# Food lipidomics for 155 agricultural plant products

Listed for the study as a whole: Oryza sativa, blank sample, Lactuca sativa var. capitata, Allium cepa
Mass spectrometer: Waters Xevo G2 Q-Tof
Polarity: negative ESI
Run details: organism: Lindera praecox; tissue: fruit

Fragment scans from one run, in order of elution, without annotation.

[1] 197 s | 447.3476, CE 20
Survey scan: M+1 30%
++, 5-25%: 335.332 / 362.350 / 363.326 / 375.358 / 379.366 / 386.349 | +++, 25-60%: 361.353 | ++++, 60-100%: 385.352 / 403.354 / 447.354

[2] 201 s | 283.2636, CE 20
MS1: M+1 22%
++, 5-25%: 105.894 / 204.260 | +++, 25-60%: 233.438 | ++++, 60-100%: 283.260

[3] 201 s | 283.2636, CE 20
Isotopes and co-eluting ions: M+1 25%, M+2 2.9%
++, 5-25%: 143.084 / 206.988 | ++++, 60-100%: 283.267

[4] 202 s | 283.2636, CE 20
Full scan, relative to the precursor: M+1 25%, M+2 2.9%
++++, 60-100%: 109.384 / 141.852 / 176.842

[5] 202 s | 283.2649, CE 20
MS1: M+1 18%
++++, 60-100%: 140.129 / 148.042 / 223.053

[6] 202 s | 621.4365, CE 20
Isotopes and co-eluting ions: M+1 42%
++++, 60-100%: 287.131

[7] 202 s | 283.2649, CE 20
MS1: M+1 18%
++++, 60-100%: 129.067

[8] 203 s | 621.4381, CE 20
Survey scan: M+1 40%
++++, 60-100%: 579.523

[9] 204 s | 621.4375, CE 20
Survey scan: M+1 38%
++++, 60-100%: 579.549

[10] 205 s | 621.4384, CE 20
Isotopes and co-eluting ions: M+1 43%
+++, 25-60%: 504.390 / 520.784 / 580.501 | ++++, 60-100%: 132.042 / 165.058 / 442.529 / 621.447

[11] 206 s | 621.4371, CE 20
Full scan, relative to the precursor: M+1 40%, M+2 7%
+++, 25-60%: 133.445 | ++++, 60-100%: 621.433

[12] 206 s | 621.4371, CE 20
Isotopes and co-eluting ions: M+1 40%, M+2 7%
++++, 60-100%: 621.481

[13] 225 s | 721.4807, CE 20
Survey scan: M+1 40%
+, 0-5%: 125.069 / 181.023 / 256.189 / 277.175 / 281.230 | ++, 5-25%: 278.218 / 280.233 / 721.476 | ++++, 60-100%: 277.216 / 279.231

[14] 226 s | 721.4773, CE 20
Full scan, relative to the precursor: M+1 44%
+, 0-5%: 124.992 / 124.999 / 181.029 / 277.863 / 281.230 | ++, 5-25%: 278.211 / 721.474 | +++, 25-60%: 280.238 | ++++, 60-100%: 277.218 / 279.227

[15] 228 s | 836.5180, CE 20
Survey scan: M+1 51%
++, 5-25%: 836.516 | +++, 25-60%: 281.246 / 391.217 / 530.435 | ++++, 60-100%: 241.017 / 255.238

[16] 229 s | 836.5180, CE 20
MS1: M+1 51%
+++, 25-60%: 148.912 / 765.421 / 834.526 / 836.516 | ++++, 60-100%: 298.040 / 307.229 / 556.308 / 801.446

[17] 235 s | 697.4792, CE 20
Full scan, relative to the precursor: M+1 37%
++, 5-25%: 181.032 / 255.207 / 256.235 / 279.229 / 279.244 / 535.492 / 697.483 | +++, 25-60%: 255.236 / 278.221 | ++++, 60-100%: 277.218

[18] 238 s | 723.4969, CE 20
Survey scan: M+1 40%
+, 0-5%: 152.997 / 281.246 / 466.258 / 484.276 | ++, 5-25%: 277.219 / 280.233 | +++, 25-60%: 255.234 / 256.236 / 723.501 | ++++, 60-100%: 279.236

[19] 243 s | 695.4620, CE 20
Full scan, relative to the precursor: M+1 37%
+, 0-5%: 277.233 / 416.238 | ++, 5-25%: 277.210 / 280.233 / 415.216 / 415.242 / 433.233 / 695.469 | +++, 25-60%: 152.994 | ++++, 60-100%: 279.232

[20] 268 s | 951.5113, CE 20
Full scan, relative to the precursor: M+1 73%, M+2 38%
++, 5-25%: 540.172 / 541.171 / 554.182 / 556.193 / 557.193 / 626.201 / 627.209 / 905.507 | ++++, 60-100%: 555.188 / 951.514

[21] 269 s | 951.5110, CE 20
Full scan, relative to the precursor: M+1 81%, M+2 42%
++, 5-25%: 540.166 / 541.167 / 554.185 / 556.189 / 626.203 / 627.205 / 905.505 / 906.503 | +++, 25-60%: 555.185 | ++++, 60-100%: 951.516

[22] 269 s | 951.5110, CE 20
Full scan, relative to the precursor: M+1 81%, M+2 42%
++, 5-25%: 540.164 / 541.170 / 554.176 / 556.190 / 626.232 / 627.208 / 905.515 / 906.510 | +++, 25-60%: 555.189 | ++++, 60-100%: 951.511

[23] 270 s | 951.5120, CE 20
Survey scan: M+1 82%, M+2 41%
+, 0-5%: 906.509 | ++, 5-25%: 540.168 / 553.180 / 554.174 / 556.191 / 626.195 / 627.211 / 905.507 | +++, 25-60%: 555.188 | ++++, 60-100%: 951.510

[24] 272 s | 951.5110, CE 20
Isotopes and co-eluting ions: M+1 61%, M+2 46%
++, 5-25%: 541.157 / 554.179 / 555.288 / 629.209 / 905.503 / 907.474 | +++, 25-60%: 540.168 / 556.198 | ++++, 60-100%: 555.195 / 951.519

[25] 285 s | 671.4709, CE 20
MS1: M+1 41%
++, 5-25%: 152.989 / 153.004 / 256.239 / 257.236 / 281.248 / 391.225 / 392.227 | +++, 25-60%: 279.227 / 409.227 | ++++, 60-100%: 255.234

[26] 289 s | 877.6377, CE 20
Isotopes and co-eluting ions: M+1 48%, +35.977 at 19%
++, 5-25%: 179.058 / 226.846 / 410.382 / 447.347 / 534.673 / 768.576 / 814.644 / 815.606 / 840.662 | ++++, 60-100%: 877.629

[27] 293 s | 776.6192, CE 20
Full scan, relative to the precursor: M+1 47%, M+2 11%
+, 0-5%: 152.998 / 192.836 / 331.225 / 370.067 / 384.349 / 393.294 / 590.432 / 772.337 | +++, 25-60%: 110.985 | ++++, 60-100%: 776.617

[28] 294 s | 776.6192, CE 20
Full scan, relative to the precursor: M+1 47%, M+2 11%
+, 0-5%: 210.996 / 222.964 / 255.235 / 256.229 / 277.215 / 383.090 / 439.397 / 601.121 | +++, 25-60%: 110.986 | ++++, 60-100%: 776.615

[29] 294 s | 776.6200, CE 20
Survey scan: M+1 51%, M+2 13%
+, 0-5%: 323.108 / 392.257 / 526.680 | +++, 25-60%: 110.983 | ++++, 60-100%: 776.622

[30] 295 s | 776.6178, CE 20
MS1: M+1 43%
+, 0-5%: 111.026 / 133.162 / 170.965 / 255.234 / 369.811 / 553.421 / 724.350 / 763.113 | +++, 25-60%: 110.986 | ++++, 60-100%: 776.616

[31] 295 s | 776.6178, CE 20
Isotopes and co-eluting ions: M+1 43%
+, 0-5%: 255.227 / 361.293 / 383.361 | +++, 25-60%: 110.985 | ++++, 60-100%: 776.621

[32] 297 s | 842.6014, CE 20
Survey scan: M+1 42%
++, 5-25%: 152.995 / 340.339 / 476.319 / 493.327 | +++, 25-60%: 279.232 / 475.324 / 756.571 | ++++, 60-100%: 339.320 / 755.564 / 842.591

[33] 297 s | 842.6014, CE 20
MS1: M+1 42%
++, 5-25%: 153.000 / 340.329 / 475.301 / 475.338 / 476.323 / 493.327 | +++, 25-60%: 279.233 / 755.564 / 756.569 | ++++, 60-100%: 339.330

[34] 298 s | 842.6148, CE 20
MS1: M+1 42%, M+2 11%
++, 5-25%: 279.232 / 340.331 / 415.232 / 493.336 | +++, 25-60%: 152.995 / 475.316 / 796.634 / 842.604 | ++++, 60-100%: 339.332 / 755.570

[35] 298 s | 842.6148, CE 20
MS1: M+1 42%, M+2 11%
++, 5-25%: 152.996 / 340.323 / 340.343 / 476.339 / 493.329 / 756.574 | +++, 25-60%: 279.237 / 475.326 | ++++, 60-100%: 339.328 / 755.557

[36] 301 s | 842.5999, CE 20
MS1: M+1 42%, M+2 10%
++, 5-25%: 152.997 / 476.314 | +++, 25-60%: 279.232 / 340.329 / 493.343 / 796.638 | ++++, 60-100%: 339.327 / 475.319 / 755.576 / 842.595

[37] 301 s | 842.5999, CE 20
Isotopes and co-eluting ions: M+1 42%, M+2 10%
++, 5-25%: 493.330 / 757.594 | +++, 25-60%: 152.991 / 279.234 / 340.332 / 475.322 / 756.553 | ++++, 60-100%: 339.333 / 755.564 / 842.604

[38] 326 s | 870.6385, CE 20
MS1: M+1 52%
++, 5-25%: 152.999 / 368.358 / 437.399 / 521.358 / 784.606 / 825.662 | +++, 25-60%: 503.351 / 783.590 / 824.664 | ++++, 60-100%: 367.358

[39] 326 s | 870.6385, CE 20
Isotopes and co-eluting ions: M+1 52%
++, 5-25%: 279.224 / 521.361 | +++, 25-60%: 152.997 / 503.358 / 504.345 / 522.362 | ++++, 60-100%: 367.359 / 783.591 / 784.604 / 870.626

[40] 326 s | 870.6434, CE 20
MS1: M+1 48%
+++, 25-60%: 152.994 / 279.224 / 367.381 / 415.219 / 465.926 / 503.355 / 783.598 / 824.651 / 870.652 | ++++, 60-100%: 367.356

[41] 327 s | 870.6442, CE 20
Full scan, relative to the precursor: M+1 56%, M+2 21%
++, 5-25%: 152.990 / 279.228 / 368.368 / 415.223 / 521.358 / 644.611 / 784.568 | +++, 25-60%: 503.348 / 783.595 | ++++, 60-100%: 367.362

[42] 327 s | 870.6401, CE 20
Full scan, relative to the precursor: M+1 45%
++, 5-25%: 280.240 / 644.607 / 825.672 | +++, 25-60%: 503.345 / 521.354 / 784.590 | ++++, 60-100%: 279.235 / 367.356 / 783.592 / 824.657

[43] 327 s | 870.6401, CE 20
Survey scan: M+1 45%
++, 5-25%: 279.275 / 521.367 / 522.355 | +++, 25-60%: 152.998 / 279.237 / 368.366 / 503.358 / 784.604 | ++++, 60-100%: 367.353 / 783.590

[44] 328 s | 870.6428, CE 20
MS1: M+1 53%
++, 5-25%: 368.353 / 504.340 / 521.362 / 784.579 | +++, 25-60%: 152.994 / 279.225 / 367.309 / 503.344 / 783.585 | ++++, 60-100%: 367.358

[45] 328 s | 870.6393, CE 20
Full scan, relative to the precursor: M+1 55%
++, 5-25%: 279.238 / 368.365 / 521.372 / 825.662 | +++, 25-60%: 152.995 / 153.994 / 783.593 / 784.595 / 824.646 | ++++, 60-100%: 367.358

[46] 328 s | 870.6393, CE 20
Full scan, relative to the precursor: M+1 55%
++, 5-25%: 280.231 / 521.358 / 824.670 | +++, 25-60%: 152.996 / 279.229 / 368.357 / 784.588 | ++++, 60-100%: 367.357 / 503.351 / 783.588

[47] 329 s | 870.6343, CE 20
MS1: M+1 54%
++, 5-25%: 152.991 / 280.229 / 368.361 / 415.224 / 521.360 / 784.610 | +++, 25-60%: 279.228 / 503.352 / 783.591 | ++++, 60-100%: 367.355

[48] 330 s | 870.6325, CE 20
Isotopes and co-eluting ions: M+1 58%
++, 5-25%: 152.996 / 521.366 / 785.615 | +++, 25-60%: 279.237 / 280.241 / 504.365 | ++++, 60-100%: 367.360 / 503.350 / 783.596 / 870.631

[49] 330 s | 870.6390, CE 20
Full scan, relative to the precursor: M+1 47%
++, 5-25%: 152.994 / 503.345 / 784.568 / 785.593 / 824.659 / 870.647 | +++, 25-60%: 368.357 / 825.383 | ++++, 60-100%: 367.361 / 783.559

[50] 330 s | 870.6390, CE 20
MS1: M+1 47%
++, 5-25%: 152.996 / 279.230 / 368.358 / 415.224 / 784.593 / 785.610 | +++, 25-60%: 503.353 / 504.366 | ++++, 60-100%: 367.352 / 783.595

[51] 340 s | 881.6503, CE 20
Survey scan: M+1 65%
++, 5-25%: 157.897 / 339.339 / 694.431 / 844.582 | +++, 25-60%: 167.179 / 639.475 / 830.398 / 830.492 | ++++, 60-100%: 879.631 / 881.645

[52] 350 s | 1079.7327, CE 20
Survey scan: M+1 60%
+, 0-5%: 253.088 / 932.881 / 957.325 / 1033.725 | ++, 5-25%: 278.214 / 773.545 / 1034.762 | +++, 25-60%: 277.235 / 1079.730 | ++++, 60-100%: 277.218

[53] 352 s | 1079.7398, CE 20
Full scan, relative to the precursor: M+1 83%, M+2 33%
+, 0-5%: 139.093 / 579.630 / 884.379 | ++, 5-25%: 277.246 / 278.220 / 279.221 / 773.524 / 774.502 | +++, 25-60%: 1079.733 | ++++, 60-100%: 277.218

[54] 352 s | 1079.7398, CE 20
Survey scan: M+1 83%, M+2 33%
+, 0-5%: 235.851 / 277.243 / 496.293 / 773.498 / 923.378 | ++, 5-25%: 235.979 / 513.318 / 1060.817 | ++++, 60-100%: 277.208 / 1079.731

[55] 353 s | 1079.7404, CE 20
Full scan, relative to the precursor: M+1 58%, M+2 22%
+, 0-5%: 278.224 / 279.217 / 569.307 / 774.526 / 1001.965 / 1041.672 | ++, 5-25%: 655.151 / 686.327 | +++, 25-60%: 1079.752 | ++++, 60-100%: 277.209

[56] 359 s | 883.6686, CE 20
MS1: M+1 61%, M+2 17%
++, 5-25%: 161.044 / 279.232 / 285.935 / 321.251 / 480.439 / 722.693 / 796.595 / 826.597 | +++, 25-60%: 571.750 | ++++, 60-100%: 883.677

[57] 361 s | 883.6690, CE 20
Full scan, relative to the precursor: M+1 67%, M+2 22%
++, 5-25%: 381.371 / 407.399 / 503.173 / 827.638 | +++, 25-60%: 131.038 / 415.234 / 459.185 / 480.442 / 722.650 | ++++, 60-100%: 883.674

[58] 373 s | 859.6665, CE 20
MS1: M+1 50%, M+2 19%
++++, 60-100%: 268.902

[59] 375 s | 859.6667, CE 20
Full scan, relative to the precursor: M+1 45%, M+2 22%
++, 5-25%: 155.645 / 166.402 / 218.912 | ++++, 60-100%: 859.674

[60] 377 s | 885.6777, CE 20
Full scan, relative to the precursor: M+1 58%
++++, 60-100%: 113.998 / 468.185 / 470.376 / 535.364

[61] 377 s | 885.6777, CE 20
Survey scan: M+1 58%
++, 5-25%: 263.254 / 289.063 / 294.949 / 533.224 / 550.438 | ++++, 60-100%: 885.673

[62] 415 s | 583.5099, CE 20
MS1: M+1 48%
+, 0-5%: 99.905 / 117.032 / 118.046 / 119.052 / 162.031 / 163.039 / 290.814 / 573.481 | ++, 5-25%: 145.032 | ++++, 60-100%: 583.505
